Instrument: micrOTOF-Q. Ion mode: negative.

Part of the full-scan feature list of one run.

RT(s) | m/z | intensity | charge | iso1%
585 | 317.140 | 1.8e2 | - | -
586 | 593.281 | 4.4e2 | - | -
586 | 249.967 | 1.8e2 | - | -
586 | 465.086 | 2.1e2 | - | -
586 | 256.949 | 1.7e2 | - | -
587 | 514.889 | 2.4e2 | - | -
587 | 351.127 | 2.4e2 | - | -
587 | 485.272 | 3.1e2 | - | -
588 | 130.967 | 3.6e2 | - | -
588 | 158.977 | 2.8e2 | - | -
588 | 208.962 | 2.1e2 | - | -
589 | 180.974 | 7.9e2 | - | -
589 | 675.366 | 4.1e2 | - | -
589 | 206.975 | 2.9e2 | - | -
590 | 789.360 | 5.9e2 | - | -
590 | 158.980 | 3.0e2 | - | -
590 | 334.176 | 1.9e2 | - | -
590 | 723.376 | 3.5e2 | - | -
590 | 446.904 | 3.3e2 | - | -
590 | 243.194 | 2.2e2 | - | -
591 | 333.168 | 5.2e2 | - | -
592 | 439.155 | 6.9e2 | - | -
592 | 226.967 | 4.0e2 | - | -
592 | 360.920 | 3.0e2 | - | -
593 | 452.921 | 4.9e2 | - | -
593 | 116.932 | 2.5e2 | - | -
593 | 294.952 | 3.5e2 | - | -
593 | 588.896 | 2.6e2 | - | -
594 | 300.219 | 3.0e2 | - | -
594 | 446.898 | 2.9e2 | - | -
594 | 297.151 | 5.8e2 | - | -
594 | 130.966 | 3.0e2 | - | -
595 | 514.897 | 3.2e2 | - | -
595 | 360.912 | 2.0e2 | - | -
595 | 310.932 | 8.5e2 | - | -
595 | 474.265 | 5.0e2 | - | -
596 | 180.972 | 5.8e2 | - | -
596 | 146.960 | 2.1e2 | - | -
596 | 514.891 | 2.4e2 | - | -
596 | 721.361 | 2.8e2 | - | -
597 | 588.903 | 2.4e2 | - | -
597 | 294.953 | 2.5e2 | - | -
597 | 440.889 | 2.1e2 | - | -
598 | 362.940 | 2.8e2 | - | -
598 | 582.874 | 2.2e2 | - | -
598 | 228.963 | 2.0e2 | - | -
598 | 226.967 | 4.4e2 | - | -
599 | 446.904 | 3.3e2 | - | -
599 | 226.963 | 3.0e2 | - | -
599 | 520.915 | 2.4e2 | - | -
600 | 158.977 | 3.9e2 | - | -
600 | 514.897 | 2.9e2 | - | -
600 | 365.141 | 2.9e2 | - | -
601 | 459.199 | 5.2e2 | - | -
601 | 206.972 | 4.6e2 | - | -
601 | 310.155 | 3.3e2 | - | -
601 | 288.935 | 2.3e2 | - | -
601 | 593.275 | 5.8e2 | - | -
601 | 304.916 | 3.6e2 | - | -
602 | 294.950 | 1.9e2 | - | -
603 | 857.357 | 4.1e2 | - | -
603 | 857.344 | 4.1e2 | - | -
604 | 309.153 | 6.4e2 | - | -
604 | 298.157 | 4.4e2 | - | -
604 | 311.173 | 2.6e2 | - | -
604 | 130.969 | 2.0e2 | - | -
606 | 206.972 | 3.0e2 | - | -
606 | 310.932 | 8.1e2 | - | -
606 | 235.927 | 1.9e2 | - | -
606 | 478.085 | 3.1e2 | 1 | 41
606 | 158.980 | 2.3e2 | - | -
607 | 384.936 | 6.1e2 | - | -
607 | 478.095 | 2.6e2 | - | -
607 | 208.958 | 2.6e2 | - | -
607 | 339.123 | 2.4e2 | - | -
607 | 276.951 | 2.0e2 | - | -
607 | 745.378 | 3.1e2 | - | -
607 | 180.974 | 8.0e2 | - | -
607 | 311.934 | 1.7e2 | - | -
608 | 226.966 | 3.4e2 | - | -
608 | 542.248 | 3.3e2 | - | -
608 | 298.154 | 6.7e2 | - | -
609 | 310.928 | 5.7e2 | - | -
609 | 235.928 | 2.4e2 | - | -
609 | 292.922 | 2.0e2 | - | -
609 | 307.165 | 1.9e2 | - | -
610 | 502.290 | 3.8e2 | - | -
610 | 344.936 | 2.4e2 | - | -
611 | 698.288 | 4.9e2 | - | -
611 | 667.434 | 2.4e2 | - | -
611 | 433.122 | 1.9e2 | - | -
611 | 362.937 | 1.8e2 | - | -
611 | 755.477 | 1.8e2 | - | -
611 | 711.460 | 2.8e2 | - | -
611 | 339.196 | 1.8e2 | - | -
612 | 766.285 | 2.0e2 | - | -
612 | 566.246 | 1.7e2 | - | -
612 | 498.262 | 6.8e2 | - | -
612 | 433.127 | 3.3e2 | - | -
612 | 499.263 | 3.8e2 | - | -
613 | 249.967 | 2.0e2 | - | -
613 | 588.905 | 1.8e2 | - | -
614 | 577.272 | 6.8e2 | - | -
614 | 299.154 | 4.5e2 | - | -
614 | 239.900 | 2.0e2 | - | -
614 | 360.915 | 2.0e2 | - | -
614 | 697.370 | 2.5e2 | - | -
615 | 304.911 | 4.6e2 | - | -
615 | 206.972 | 4.2e2 | - | -
615 | 578.274 | 1.8e2 | - | -
615 | 309.156 | 6.3e2 | - | -
615 | 586.318 | 5.4e2 | - | -
615 | 625.177 | 2.3e2 | - | -
615 | 440.892 | 2.1e2 | - | -
615 | 563.311 | 1.7e2 | - | -
616 | 446.901 | 3.2e2 | - | -
616 | 291.197 | 3.1e2 | - | -
616 | 130.967 | 2.9e2 | - | -
616 | 501.114 | 2.0e2 | - | -
616 | 325.188 | 3.4e2 | - | -
616 | 294.954 | 2.6e2 | - | -
617 | 378.915 | 8.2e2 | - | -
617 | 158.979 | 2.6e2 | - | -
617 | 533.292 | 4.4e2 | - | -
617 | 520.912 | 3.3e2 | - | -
618 | 384.935 | 6.1e2 | - | -
618 | 377.137 | 2.1e2 | - | -
618 | 588.894 | 3.5e2 | - | -
618 | 440.886 | 1.6e2 | - | -
618 | 311.167 | 2.6e2 | - | -
618 | 697.370 | 2.1e2 | - | -
619 | 375.098 | 2.3e2 | - | -
619 | 206.974 | 4.1e2 | - | -
620 | 452.925 | 4.6e2 | - | -
620 | 369.080 | 3.4e2 | - | -
620 | 520.922 | 1.7e2 | - | -
621 | 239.130 | 4.4e2 | - | -
621 | 335.135 | 3.2e2 | - | -
621 | 470.115 | 1.7e2 | - | -
621 | 450.887 | 1.7e2 | - | -
621 | 395.107 | 3.9e2 | - | -
621 | 311.162 | 3.9e2 | - | -
621 | 538.310 | 2.3e2 | - | -
622 | 463.094 | 3.1e2 | - | -
622 | 268.152 | 3.7e2 | - | -
622 | 537.100 | 2.5e2 | - | -
622 | 631.075 | 1.7e2 | - | -
623 | 226.964 | 3.0e2 | - | -
623 | 463.090 | 2.5e2 | - | -
623 | 249.964 | 1.8e2 | - | -
624 | 459.200 | 2.6e2 | - | -
624 | 210.951 | 2.2e2 | - | -
624 | 300.152 | 5.1e2 | - | -
624 | 384.941 | 3.3e2 | - | -
624 | 617.298 | 1.6e2 | - | -
625 | 427.112 | 6.2e2 | - | -
625 | 313.071 | 3.2e2 | - | -
625 | 446.901 | 2.7e2 | - | -
625 | 557.300 | 2.2e2 | - | -
625 | 362.939 | 2.1e2 | - | -
625 | 256.958 | 2.0e2 | - | -
625 | 310.157 | 1.9e2 | - | -
626 | 311.171 | 4.3e2 | - | -
626 | 637.094 | 2.9e2 | - | -
626 | 569.103 | 4.8e2 | - | -
626 | 563.091 | 2.8e2 | - | -
626 | 723.398 | 2.6e2 | - | -
627 | 538.313 | 2.3e2 | - | -
627 | 116.930 | 2.2e2 | - | -
627 | 501.118 | 7.6e2 | 1 | 17
627 | 130.967 | 2.0e2 | - | -
628 | 428.116 | 2.6e2 | - | -
628 | 479.121 | 2.6e2 | - | -
628 | 595.289 | 2.8e2 | - | -
628 | 631.078 | 2.4e2 | - | -
629 | 452.925 | 3.6e2 | - | -
629 | 158.979 | 2.0e2 | - | -
630 | 384.935 | 7.8e2 | - | -
630 | 277.178 | 5.4e2 | - | -
630 | 378.918 | 8.7e2 | - | -
631 | 452.916 | 4.2e2 | - | -
631 | 446.911 | 3.6e2 | - | -
631 | 226.969 | 5.9e2 | - | -
632 | 285.205 | 1.9e2 | - | -
632 | 269.207 | 1.7e2 | - | -
633 | 747.400 | 4.0e2 | - | -
633 | 514.896 | 2.9e2 | - | -
633 | 502.116 | 2.2e2 | - | -
633 | 379.161 | 2.0e2 | - | -
633 | 445.181 | 3.3e2 | - | -
633 | 501.122 | 6.7e2 | - | -
633 | 439.170 | 2.5e2 | - | -
634 | 617.294 | 4.3e2 | - | -
634 | 206.972 | 3.7e2 | - | -
634 | 367.141 | 7.0e2 | - | -
634 | 476.275 | 3.8e2 | - | -
634 | 437.075 | 1.8e2 | - | -
634 | 570.116 | 1.7e2 | - | -
634 | 384.936 | 4.2e2 | - | -
635 | 378.197 | 4.5e2 | - | -
635 | 631.073 | 3.4e2 | - | -
635 | 411.134 | 2.6e2 | - | -
635 | 130.964 | 1.9e2 | - | -
635 | 452.924 | 3.4e2 | - | -
635 | 427.110 | 8.6e2 | - | -
635 | 569.101 | 6.4e2 | - | -
636 | 495.102 | 5.3e2 | - | -
636 | 563.087 | 4.3e2 | - | -
636 | 637.097 | 3.6e2 | - | -
636 | 540.357 | 1.8e2 | - | -
636 | 277.185 | 2.0e2 | - | -
637 | 502.124 | 3.0e2 | - | -
637 | 450.885 | 1.7e2 | - | -
637 | 293.210 | 7.3e2 | - | -
637 | 569.109 | 4.2e2 | - | -
638 | 564.336 | 8.6e2 | - | -
638 | 452.928 | 3.1e2 | - | -
639 | 588.902 | 1.7e2 | - | -
639 | 632.325 | 1.7e2 | - | -
639 | 384.938 | 6.6e2 | - | -
640 | 568.265 | 2.2e2 | - | -
640 | 520.908 | 4.3e2 | - | -
640 | 362.938 | 2.1e2 | - | -
640 | 116.927 | 2.2e2 | - | -
640 | 501.280 | 2.2e2 | - | -
641 | 249.970 | 1.9e2 | - | -
641 | 322.166 | 6.4e2 | - | -
641 | 446.904 | 2.8e2 | - | -
642 | 588.333 | 7.2e2 | - | -
642 | 379.162 | 3.2e2 | - | -
642 | 677.383 | 2.8e2 | - | -
642 | 791.384 | 2.6e2 | - | -
643 | 452.915 | 5.5e2 | - | -
643 | 361.204 | 2.6e2 | - | -
644 | 514.886 | 2.9e2 | - | -
644 | 748.392 | 6.1e2 | - | -
644 | 595.290 | 5.9e2 | - | -
644 | 116.930 | 1.7e2 | - | -
644 | 285.208 | 3.9e2 | - | -
645 | 226.968 | 4.6e2 | - | -
645 | 344.930 | 1.7e2 | - | -
645 | 816.379 | 1.6e2 | - | -
646 | 304.917 | 3.9e2 | - | -
646 | 628.313 | 2.7e2 | - | -
646 | 130.966 | 2.6e2 | - | -
647 | 513.309 | 4.9e2 | - | -
647 | 158.980 | 4.1e2 | - | -
647 | 498.935 | 3.7e2 | - | -
647 | 477.274 | 2.6e2 | - | -
647 | 627.304 | 3.2e2 | - | -
647 | 384.935 | 7.1e2 | - | -
648 | 206.976 | 3.2e2 | - | -
648 | 344.937 | 2.4e2 | - | -
648 | 477.281 | 2.2e2 | - | -
648 | 446.896 | 2.0e2 | - | -
648 | 362.940 | 2.0e2 | - | -
649 | 619.298 | 4.0e2 | - | -
649 | 544.272 | 2.2e2 | - | -
649 | 540.356 | 4.7e2 | - | -
649 | 226.972 | 4.4e2 | - | -
649 | 445.179 | 3.0e2 | - | -
650 | 451.208 | 8.4e2 | 1 | 40
650 | 619.290 | 4.1e2 | - | -
650 | 513.179 | 2.3e2 | - | -
650 | 568.272 | 6.6e2 | - | -
650 | 291.200 | 2.8e2 | - | -
651 | 324.174 | 2.5e2 | - | -
651 | 504.309 | 2.2e2 | - | -
651 | 583.312 | 5.1e2 | - | -
651 | 504.301 | 3.3e2 | - | -
652 | 304.914 | 3.3e2 | - | -
652 | 566.350 | 2.1e2 | - | -
652 | 569.271 | 2.4e2 | - | -
652 | 633.319 | 2.4e2 | - | -
653 | 249.961 | 1.7e2 | - | -
653 | 226.963 | 3.0e2 | - | -
653 | 325.180 | 2.5e2 | - | -
653 | 440.892 | 2.0e2 | - | -
654 | 298.152 | 2.2e2 | - | -
654 | 323.168 | 7.4e2 | - | -
654 | 656.326 | 3.3e2 | - | -
654 | 235.924 | 2.5e2 | - | -
654 | 520.919 | 2.0e2 | - | -
654 | 582.880 | 2.0e2 | - | -
655 | 276.951 | 2.0e2 | - | -
655 | 378.921 | 8.7e2 | - | -
655 | 116.929 | 2.0e2 | - | -
655 | 146.960 | 1.7e2 | - | -
655 | 206.972 | 3.7e2 | - | -
655 | 275.170 | 2.2e2 | - | -
655 | 377.187 | 1.7e2 | - | -
656 | 113.991 | 1.6e2 | - | -
656 | 314.173 | 2.3e2 | - | -
656 | 271.226 | 2.0e2 | - | -
656 | 339.211 | 2.0e2 | - | -
656 | 515.139 | 2.1e2 | - | -
657 | 509.119 | 2.1e2 | - | -
657 | 362.943 | 2.0e2 | - | -
657 | 130.965 | 2.7e2 | - | -
658 | 441.131 | 2.0e2 | - | -
658 | 452.277 | 7.4e2 | - | -
658 | 380.161 | 4.6e2 | - | -
658 | 294.958 | 2.6e2 | - | -
658 | 325.182 | 2.4e2 | - | -
659 | 520.909 | 4.2e2 | - | -
659 | 579.297 | 2.1e2 | - | -
659 | 514.894 | 2.0e2 | - | -
659 | 549.297 | 3.2e2 | - | -
659 | 304.914 | 3.1e2 | - | -
660 | 297.157 | 2.6e2 | - | -
660 | 310.930 | 8.0e2 | - | -
660 | 695.297 | 5.4e2 | - | -
660 | 487.249 | 4.6e2 | - | -
660 | 277.217 | 5.8e2 | - | -
660 | 239.070 | 5.2e2 | - | -
660 | 446.907 | 4.4e2 | - | -
660 | 562.332 | 4.1e2 | - | -
660 | 271.227 | 2.0e2 | - | -
660 | 264.935 | 1.8e2 | - | -
661 | 695.286 | 3.7e2 | - | -
661 | 253.093 | 2.4e2 | - | -
661 | 608.324 | 2.2e2 | - | -
661 | 256.951 | 1.8e2 | - | -
661 | 535.312 | 5.4e2 | - | -
661 | 696.294 | 3.2e2 | - | -
661 | 514.896 | 2.9e2 | - | -
661 | 407.191 | 2.1e2 | - | -
661 | 285.209 | 1.8e2 | - | -
662 | 325.180 | 3.2e2 | - | -
662 | 509.119 | 2.1e2 | - | -
662 | 235.921 | 2.9e2 | - | -
662 | 339.201 | 2.8e2 | - | -
662 | 226.968 | 3.1e2 | - | -
662 | 564.330 | 1.8e2 | - | -
663 | 431.218 | 8.4e2 | - | -
663 | 487.259 | 3.2e2 | - | -
663 | 324.173 | 2.8e2 | - | -
663 | 514.886 | 1.9e2 | - | -
663 | 441.134 | 2.9e2 | - | -
663 | 391.156 | 1.8e2 | - | -
664 | 226.962 | 3.4e2 | - | -
664 | 314.166 | 3.3e2 | - | -
664 | 432.219 | 2.7e2 | - | -
664 | 378.916 | 5.9e2 | - | -
665 | 295.232 | 3.0e2 | - | -
666 | 297.155 | 4.1e2 | - | -
666 | 520.911 | 3.7e2 | - | -
666 | 513.302 | 2.4e2 | - | -
667 | 304.917 | 2.7e2 | - | -
667 | 114.989 | 2.5e2 | - | -
667 | 226.966 | 3.2e2 | - | -
667 | 561.320 | 2.4e2 | - | -
667 | 208.964 | 1.7e2 | - | -
668 | 271.225 | 3.2e2 | - | -
668 | 767.379 | 2.9e2 | - | -
668 | 325.184 | 6.7e2 | - | -
668 | 653.387 | 2.1e2 | - | -
668 | 381.157 | 6.0e2 | - | -
668 | 449.146 | 2.6e2 | - | -
669 | 577.098 | 3.3e2 | - | -
669 | 317.215 | 2.5e2 | - | -
669 | 288.938 | 2.0e2 | - | -
670 | 577.106 | 4.1e2 | 1 | 32
670 | 315.174 | 3.7e2 | - | -
670 | 713.315 | 3.0e2 | - | -
670 | 493.140 | 2.1e2 | - | -
670 | 116.931 | 2.3e2 | - | -
671 | 440.895 | 1.7e2 | - | -
671 | 294.953 | 2.7e2 | - | -
671 | 442.133 | 2.2e2 | - | -
671 | 645.338 | 5.4e2 | - | -
671 | 639.283 | 3.3e2 | - | -
672 | 583.121 | 5.8e2 | - | -
672 | 651.111 | 2.9e2 | - | -
672 | 325.180 | 6.0e2 | - | -
672 | 559.308 | 2.7e2 | - | -
672 | 764.461 | 2.3e2 | - | -
673 | 520.270 | 5.9e2 | - | -
673 | 579.287 | 5.7e2 | - | -
673 | 206.976 | 2.4e2 | - | -
673 | 749.404 | 1.9e2 | - | -
673 | 442.129 | 3.9e2 | - | -
673 | 572.289 | 2.6e2 | - | -
673 | 588.265 | 2.1e2 | - | -
674 | 713.328 | 2.3e2 | - | -
674 | 382.158 | 2.8e2 | - | -
674 | 493.144 | 2.6e2 | - | -
674 | 384.930 | 2.0e2 | - | -
674 | 158.984 | 1.6e2 | - | -
675 | 448.140 | 6.2e2 | - | -
675 | 315.167 | 4.6e2 | - | -
675 | 645.329 | 7.9e2 | - | -
675 | 425.150 | 3.3e2 | - | -
676 | 806.506 | 4.8e2 | - | -
676 | 226.968 | 1.6e2 | - | -
676 | 536.318 | 3.8e2 | - | -
676 | 377.164 | 3.8e2 | - | -
677 | 448.149 | 5.7e2 | - | -
677 | 807.520 | 1.8e2 | - | -
677 | 325.182 | 6.1e2 | - | -
